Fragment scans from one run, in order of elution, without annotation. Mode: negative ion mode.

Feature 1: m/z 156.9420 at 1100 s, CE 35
74.9924/31
90.9699/100
156.9410/7

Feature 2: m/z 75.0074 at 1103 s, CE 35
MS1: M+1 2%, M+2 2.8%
52.7604/2
55.2430/3
59.9340/3
72.9920/7
73.0283/4
75.0074/100

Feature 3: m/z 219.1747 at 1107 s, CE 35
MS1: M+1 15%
78.9574/1
219.1747/100

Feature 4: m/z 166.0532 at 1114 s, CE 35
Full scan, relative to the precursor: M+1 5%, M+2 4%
56.9943/1
60.9917/3
68.9943/15
79.9559/37
80.9637/3
122.0312/1
122.9661/9
140.9767/4
166.0531/100

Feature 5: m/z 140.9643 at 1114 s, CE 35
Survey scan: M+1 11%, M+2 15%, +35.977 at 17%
74.9924/100
75.9932/4

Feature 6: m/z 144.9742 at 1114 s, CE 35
56.9945/100
60.9918/15
75.0090/3
83.0488/8
83.9741/3
99.0412/6
100.9844/21
101.0594/11
102.9027/4

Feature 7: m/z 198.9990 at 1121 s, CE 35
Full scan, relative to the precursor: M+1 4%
58.9925/22
68.9944/26
128.9955/100
146.9864/15
154.9587/13
172.9760/3

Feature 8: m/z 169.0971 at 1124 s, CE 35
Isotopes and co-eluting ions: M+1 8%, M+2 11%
70.0170/9
90.0270/10
94.9915/21
105.9794/11
125.0954/26
142.1223/12
169.0970/100

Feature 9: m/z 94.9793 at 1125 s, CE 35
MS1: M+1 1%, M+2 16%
76.9686/100
94.9792/76

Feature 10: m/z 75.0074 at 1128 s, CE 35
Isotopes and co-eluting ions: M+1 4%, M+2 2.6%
72.6059/2
72.9917/4
73.0281/8
75.0073/100

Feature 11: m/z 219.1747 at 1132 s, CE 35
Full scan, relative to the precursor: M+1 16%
78.9577/1
219.1747/100

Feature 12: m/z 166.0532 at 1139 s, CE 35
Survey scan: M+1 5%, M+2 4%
60.9916/2
68.9943/13
79.9559/34
80.9638/3
122.9661/8
140.9765/4
166.0531/100

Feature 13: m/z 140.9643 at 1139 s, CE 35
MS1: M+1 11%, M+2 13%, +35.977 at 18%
74.9924/100
75.9931/9
117.0394/4

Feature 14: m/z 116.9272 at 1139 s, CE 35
59.0125/4
60.9917/78
72.9684/27
73.0280/16
74.9924/10
90.9699/3
99.9244/19
116.9272/100

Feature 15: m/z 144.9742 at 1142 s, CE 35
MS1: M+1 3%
56.9944/100
60.9917/15
83.0487/5
99.0415/7
100.9839/16
101.0594/10
128.0929/4

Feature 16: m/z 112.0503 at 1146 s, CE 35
52.9819/6
68.9942/64
71.0398/7
82.0003/6
85.0279/7
112.0502/100

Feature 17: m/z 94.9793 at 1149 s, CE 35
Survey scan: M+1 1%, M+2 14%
76.9686/100
94.9792/78

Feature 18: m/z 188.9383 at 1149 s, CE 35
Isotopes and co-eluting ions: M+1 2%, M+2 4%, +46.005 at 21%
56.9944/53
59.9839/8
102.0548/3
114.9634/12
138.0359/3
148.9605/26
162.9587/4
188.9382/100

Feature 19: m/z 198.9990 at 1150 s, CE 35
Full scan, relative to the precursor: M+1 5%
58.9925/23
68.9943/30
128.9955/100
146.9861/13
154.9585/17
172.9755/4

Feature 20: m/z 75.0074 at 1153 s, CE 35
53.9563/2
55.6813/2
66.1672/2
71.0505/2
72.9916/5
73.0280/5
75.0073/100

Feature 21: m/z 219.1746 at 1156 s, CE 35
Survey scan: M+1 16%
78.9576/1
219.1746/100

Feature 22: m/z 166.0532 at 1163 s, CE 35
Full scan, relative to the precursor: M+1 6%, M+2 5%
60.9916/2
68.9943/12
79.9559/37
80.9637/3
122.9662/9
140.9767/4
166.0531/100

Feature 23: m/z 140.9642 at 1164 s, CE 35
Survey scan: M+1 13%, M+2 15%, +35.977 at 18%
74.9924/100
75.9932/6

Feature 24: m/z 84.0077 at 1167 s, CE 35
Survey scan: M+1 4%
50.9594/78
53.3097/81
54.7750/85
62.3024/75
69.7408/95
70.5372/100
80.4490/86

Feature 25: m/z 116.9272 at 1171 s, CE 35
60.9918/86
63.9044/3
72.9683/30
73.0281/26
74.9923/8
90.9701/5
99.9246/20
116.9272/100

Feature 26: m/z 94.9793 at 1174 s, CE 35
76.9686/100
94.9792/74

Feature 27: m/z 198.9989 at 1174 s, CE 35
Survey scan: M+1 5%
58.9925/21
68.9943/28
74.9924/3
78.9576/3
128.9955/100
146.9861/15
154.9585/14
172.9755/4

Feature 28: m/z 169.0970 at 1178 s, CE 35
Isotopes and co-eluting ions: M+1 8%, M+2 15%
56.9002/9
94.9919/19
125.0955/15
150.9364/11
169.0973/100

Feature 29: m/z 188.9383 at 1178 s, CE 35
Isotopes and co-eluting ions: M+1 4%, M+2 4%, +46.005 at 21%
52.0832/3
56.9944/53
59.9839/12
74.9925/6
99.0415/4
114.9638/13
148.9605/33
162.9589/4
188.9382/100

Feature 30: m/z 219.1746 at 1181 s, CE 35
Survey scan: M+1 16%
219.0961/1
219.1400/1
219.1747/100
219.2198/1
219.2653/1

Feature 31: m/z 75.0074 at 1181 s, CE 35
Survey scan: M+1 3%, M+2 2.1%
59.2627/3
65.9522/2
72.9916/5
75.0073/100

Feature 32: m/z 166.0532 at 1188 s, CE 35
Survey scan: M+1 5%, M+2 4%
60.9917/3
68.9943/12
79.9559/34
80.9637/3
122.9661/6
140.9768/4
166.0531/100

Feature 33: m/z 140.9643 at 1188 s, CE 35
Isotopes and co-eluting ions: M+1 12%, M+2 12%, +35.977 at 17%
56.9943/3
74.9924/100
75.9930/7

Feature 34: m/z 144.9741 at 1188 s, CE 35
56.9944/100
60.9916/18
83.0488/12
99.0416/6
100.9842/19
101.0594/12
101.9715/4
128.9803/5

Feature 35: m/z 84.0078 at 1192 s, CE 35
56.3037/83
57.5075/98
59.7930/100
65.5637/88
73.3976/92
76.0424/91

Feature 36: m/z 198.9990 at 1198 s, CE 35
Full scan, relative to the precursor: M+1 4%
58.9925/23
68.9943/26
78.9574/3
128.9955/100
132.9828/3
146.9864/14
154.9585/13
172.9761/3

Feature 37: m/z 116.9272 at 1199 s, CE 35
59.0123/5
60.9917/74
72.9681/29
73.0281/34
74.9922/13
96.0514/3
97.0623/3
99.9244/18
116.9271/100

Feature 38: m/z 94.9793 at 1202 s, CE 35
76.9686/100
94.9793/75

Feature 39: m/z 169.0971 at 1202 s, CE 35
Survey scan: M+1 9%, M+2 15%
94.9919/16
125.0958/23
150.9379/15
169.0972/100

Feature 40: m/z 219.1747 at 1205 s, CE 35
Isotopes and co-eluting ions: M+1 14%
78.9575/1
192.9758/1
219.1747/100

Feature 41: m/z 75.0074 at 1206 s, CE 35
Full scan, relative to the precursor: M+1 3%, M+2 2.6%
56.2628/3
58.9056/3
72.9916/5
75.0073/100

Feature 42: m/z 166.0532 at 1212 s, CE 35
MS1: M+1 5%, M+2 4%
60.9917/2
68.9943/13
79.9559/38
80.9637/3
122.9662/8
140.9766/4
166.0531/100

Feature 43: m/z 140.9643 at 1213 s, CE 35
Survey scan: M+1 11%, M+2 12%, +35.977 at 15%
74.9924/100
75.9931/7

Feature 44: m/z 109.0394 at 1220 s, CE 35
66.2156/90
70.4077/92
72.1758/100
74.5854/100

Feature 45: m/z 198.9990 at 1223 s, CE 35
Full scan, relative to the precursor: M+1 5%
58.9925/19
68.9944/24
78.9576/3
128.9955/100
146.9863/14
154.9585/17
172.9757/4

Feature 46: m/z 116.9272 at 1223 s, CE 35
59.0124/6
60.9917/62
64.9391/3
72.9683/21
73.0281/28
74.9924/11
76.0608/3
77.1057/3
90.9699/4
99.9244/21
116.9272/100

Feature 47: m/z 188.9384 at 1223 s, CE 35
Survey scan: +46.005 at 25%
56.9944/66
59.9838/13
59.9865/4
74.9926/5
114.9634/13
148.9609/45
158.1714/4
162.9590/6
181.8228/4
188.9382/100

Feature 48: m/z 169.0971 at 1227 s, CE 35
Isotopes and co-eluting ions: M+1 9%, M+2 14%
71.0550/6
90.9397/7
94.9916/16
125.0955/7
128.9389/7
142.1233/9
150.9362/8
169.0970/100

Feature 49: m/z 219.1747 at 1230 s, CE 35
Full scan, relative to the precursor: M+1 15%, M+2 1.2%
219.0868/1
219.1297/1
219.1747/100
219.2093/2
219.2515/1

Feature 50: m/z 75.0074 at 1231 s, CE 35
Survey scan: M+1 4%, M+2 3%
65.2255/3
72.9917/6
75.0074/100

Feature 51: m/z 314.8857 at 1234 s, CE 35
59.0858/5
110.9538/6
147.1142/7
153.9965/6
274.8917/9
296.8745/100
296.9036/9
314.8843/70

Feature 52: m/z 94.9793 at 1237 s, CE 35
76.9686/100
94.9792/74

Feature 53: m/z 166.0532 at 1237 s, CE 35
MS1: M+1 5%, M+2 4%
60.9917/2
68.9944/14
79.9559/38
80.9637/3
122.9662/7
140.9763/3
166.0531/100

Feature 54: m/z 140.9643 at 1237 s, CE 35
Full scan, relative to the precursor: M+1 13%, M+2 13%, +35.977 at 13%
74.9924/100
75.9931/5

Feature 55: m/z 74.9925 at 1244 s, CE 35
62.6709/2
69.0720/2
72.9918/3
74.9924/100

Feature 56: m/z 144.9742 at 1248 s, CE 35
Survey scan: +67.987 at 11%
56.9944/100
60.9917/7
69.9286/4
70.0752/5
99.0418/6
100.9842/16
101.0594/17

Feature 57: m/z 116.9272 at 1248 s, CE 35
59.0125/5
60.9917/63
71.0490/4
72.9683/31
73.0282/30
74.9924/11
76.9902/4
90.9701/4
99.9245/18
116.9272/100

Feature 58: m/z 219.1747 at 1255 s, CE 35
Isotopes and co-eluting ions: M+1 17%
192.9742/1
219.1747/100

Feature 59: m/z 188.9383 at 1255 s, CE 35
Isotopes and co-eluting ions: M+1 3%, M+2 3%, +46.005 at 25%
54.9053/4
56.9944/61
59.9840/9
67.0859/4
74.9925/7
75.9344/4
102.0542/5
114.9635/17
148.9604/51
154.8503/4
162.9587/7
188.9383/100

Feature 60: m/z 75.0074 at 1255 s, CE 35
50.6377/2
53.7982/2
57.3840/3
71.8454/2
73.0280/5
75.0073/100

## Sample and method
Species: Mus musculus
Instrument: Thermo Q Exactive Orbitrap
Preparation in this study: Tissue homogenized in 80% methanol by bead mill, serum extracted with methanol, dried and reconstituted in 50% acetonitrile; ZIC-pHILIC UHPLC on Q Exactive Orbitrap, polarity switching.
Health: diabetic pregnancy (hyperglycemic)
Treatment: 13C-glucose infusion of dam for 3 hours
Material: fetal brain
Time: embryonic day 18
Genotype: Akita diabetic dam
Data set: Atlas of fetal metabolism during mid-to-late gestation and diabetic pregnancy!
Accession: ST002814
